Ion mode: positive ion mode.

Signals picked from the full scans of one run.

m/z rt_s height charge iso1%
439.794 1088 1.6e1 - -
151.956 1088 1.9e1 - -
115.962 1088 1.5e1 - -
560.687 1089 1.1e1 - -
112.956 1089 1.8e1 - -
422.780 1090 1.2e1 - -
321.357 1090 1.0e1 - -
310.855 1090 4.6e1 - -
108.965 1090 6.1e0 - -
100.512 1091 2.2e1 - -
598.667 1091 4.1e0 - -
159.969 1092 5.7e1 - -
156.970 1092 3.4e1 - -
141.006 1093 1.8e1 - -
294.878 1093 1.1e1 - -
171.994 1094 2.8e1 - -
143.967 1095 4.4e1 - -
291.888 1095 7.1e0 - -
276.892 1096 1.8e1 - -
412.740 1096 5.2e0 - -
186.966 1097 9.9e1 - -
183.985 1097 1.6e1 - -
145.932 1098 3.3e1 - -
135.948 1098 9.1e0 - -
100.016 1098 7.1e0 - -
119.064 1098 6.1e0 - -
142.736 1098 3.1e0 - -
467.807 1099 6.1e0 - -
166.439 1099 6.0e0 - -
142.964 1100 6.3e1 - -
386.854 1100 1.6e1 - -
262.865 1100 8.1e0 - -
115.990 1100 6.8e0 - -
217.890 1100 6.1e0 - -
164.455 1100 5.1e0 - -
112.963 1101 1.4e1 - -
187.957 1101 1.0e1 - -
118.952 1101 1.7e1 - -
195.912 1101 8.3e0 - -
144.982 1102 2.4e1 - -
